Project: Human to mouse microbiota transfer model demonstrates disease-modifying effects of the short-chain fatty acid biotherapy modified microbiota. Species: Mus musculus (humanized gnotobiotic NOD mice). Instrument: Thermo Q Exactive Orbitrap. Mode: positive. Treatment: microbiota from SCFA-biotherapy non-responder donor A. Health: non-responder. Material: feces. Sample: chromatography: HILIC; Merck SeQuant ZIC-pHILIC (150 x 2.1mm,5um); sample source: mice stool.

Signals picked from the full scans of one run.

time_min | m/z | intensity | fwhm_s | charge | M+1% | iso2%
12.35 | 254.150 | 2.7e6 | 18 | - | - | -
12.35 | 340.162 | 2.4e6 | 13 | - | - | -
12.35 | 257.113 | 2.2e6 | 24 | - | - | -
12.35 | 224.129 | 1.8e6 | 25 | - | - | -
12.35 | 193.090 | 1.4e6 | 25 | - | - | -
12.35 | 275.161 | 1.2e6 | 19 | - | - | -
12.35 | 358.180 | 1.1e6 | 22 | - | - | -
12.35 | 373.172 | 1.1e6 | 26 | - | - | -
12.35 | 225.124 | 1.0e6 | 41 | - | - | -
12.37 | 241.130 | 4.6e6 | 16 | - | - | -
12.37 | 247.141 | 1.6e6 | 15 | - | - | -
12.37 | 248.150 | 1.3e6 | 20 | - | - | -
12.37 | 383.043 | 1.1e6 | 22 | - | - | -
12.38 | 288.191 | 3.7e6 | 15 | - | - | -
12.38 | 248.125 | 1.3e6 | 24 | - | - | -
12.40 | 276.096 | 3.5e6 | 23 | - | - | -
12.40 | 304.152 | 2.9e6 | 37 | - | - | -
12.40 | 371.144 | 2.5e6 | 35 | - | - | -
12.40 | 291.119 | 1.7e6 | 36 | - | - | -
12.40 | 402.150 | 1.3e6 | 15 | - | - | -
12.40 | 245.125 | 1.2e6 | 20 | - | - | -
12.40 | 389.240 | 1.1e6 | 24 | - | - | -
12.40 | 97.029 | 9.5e5 | 18 | - | - | -
12.40 | 245.150 | 9.5e5 | 30 | - | - | -
12.41 | 291.155 | 2.7e6 | 30 | - | - | -
12.41 | 339.117 | 1.4e6 | 24 | - | - | -
12.41 | 465.211 | 1.3e6 | 40 | - | - | -
12.41 | 414.139 | 9.5e5 | 35 | - | - | -
12.43 | 202.071 | 4.9e6 | 22 | - | - | -
12.43 | 279.119 | 1.0e6 | 17 | - | - | -
12.43 | 330.059 | 1.0e6 | 23 | - | - | -
12.44 | 605.181 | 4.9e6 | 14 | 1 | 21 | -
12.44 | 216.124 | 4.7e6 | 16 | - | - | -
12.44 | 226.071 | 4.0e6 | 29 | - | - | -
12.44 | 232.130 | 3.4e6 | 22 | - | - | -
12.44 | 299.122 | 3.3e6 | 27 | - | - | -
12.44 | 234.134 | 3.0e6 | 17 | - | - | -
12.44 | 367.150 | 2.0e6 | 26 | - | - | -
12.44 | 309.130 | 1.4e6 | 24 | - | - | -
12.44 | 411.138 | 1.3e6 | 23 | - | - | -
12.44 | 316.152 | 1.2e6 | 27 | - | - | -
12.44 | 268.105 | 1.1e6 | 15 | - | - | -
12.44 | 176.598 | 1.0e6 | 7 | - | - | -
12.46 | 345.164 | 3.0e6 | 14 | - | - | -
12.46 | 208.118 | 2.7e6 | 26 | - | - | -
12.46 | 328.139 | 2.5e6 | 18 | - | - | -
12.46 | 413.156 | 1.9e6 | 26 | - | - | -
12.46 | 211.107 | 1.9e6 | 16 | - | - | -
12.46 | 329.183 | 1.4e6 | 13 | - | - | -
12.46 | 222.088 | 1.3e6 | 33 | - | - | -
12.46 | 195.077 | 1.1e6 | 16 | - | - | -
12.46 | 225.135 | 9.9e5 | 20 | - | - | -
12.47 | 130.050 | 2.5e6 | 27 | - | - | -
12.47 | 280.118 | 9.5e5 | 25 | - | - | -
12.49 | 262.093 | 2.3e6 | 21 | - | - | -
12.49 | 253.155 | 1.9e6 | 15 | - | - | -
12.49 | 212.056 | 1.0e6 | 15 | - | - | -
12.49 | 951.620 | 9.9e5 | 8 | - | - | -
12.49 | 229.081 | 9.5e5 | 34 | - | - | -
12.50 | 148.097 | 2.4e6 | 24 | - | - | -
12.50 | 345.130 | 2.2e6 | 26 | - | - | -
12.50 | 452.177 | 1.2e6 | 44 | - | - | -
12.50 | 430.195 | 1.2e6 | 49 | - | - | -
12.52 | 244.129 | 2.3e6 | 32 | - | - | -
12.52 | 222.134 | 2.0e6 | 17 | - | - | -
12.52 | 152.077 | 1.4e6 | 15 | - | - | -
12.53 | 343.163 | 5.0e6 | 19 | - | - | -
12.53 | 189.074 | 4.8e6 | 17 | - | - | -
12.53 | 273.002 | 1.1e6 | 15 | - | - | -
12.53 | 199.071 | 9.9e5 | 15 | - | - | -
12.53 | 525.174 | 9.7e5 | 20 | - | - | -
12.55 | 201.088 | 2.1e6 | 58 | - | - | -
12.55 | 152.057 | 2.1e6 | 19 | - | - | -
12.55 | 167.092 | 1.1e6 | 14 | - | - | -
12.55 | 272.076 | 1.0e6 | 44 | - | - | -
12.56 | 323.161 | 1.4e6 | 20 | - | - | -
12.56 | 272.125 | 1.3e6 | 20 | - | - | -
12.58 | 116.055 | 3.4e6 | 5 | - | - | -
12.58 | 391.122 | 2.7e6 | 27 | - | - | -
12.58 | 246.037 | 2.1e6 | 15 | - | - | -
12.58 | 167.082 | 9.4e5 | 13 | - | - | -
12.59 | 386.166 | 4.6e6 | 26 | - | - | -
12.59 | 702.497 | 1.2e6 | 50 | - | - | -
12.59 | 341.170 | 1.2e6 | 51 | - | - | -
12.59 | 369.165 | 1.1e6 | 39 | - | - | -
12.59 | 370.112 | 9.4e5 | 8 | - | - | -
12.61 | 116.102 | 1.9e6 | 16 | - | - | -
12.61 | 341.135 | 1.5e6 | 50 | - | - | -
12.61 | 427.245 | 1.2e6 | 15 | - | - | -
12.61 | 195.113 | 1.0e6 | 14 | - | - | -
12.61 | 351.155 | 1.0e6 | 20 | - | - | -
12.61 | 407.106 | 1.0e6 | 12 | - | - | -
12.62 | 257.137 | 2.4e6 | 23 | - | - | -
12.62 | 310.150 | 2.3e6 | 18 | - | - | -
12.62 | 472.282 | 2.3e6 | 41 | - | - | -
12.62 | 476.329 | 1.5e6 | 12 | - | - | -
12.62 | 175.080 | 1.4e6 | 40 | - | - | -
12.62 | 219.107 | 1.2e6 | 23 | - | - | -
12.62 | 365.143 | 1.2e6 | 13 | - | - | -
12.62 | 361.208 | 1.2e6 | 37 | - | - | -
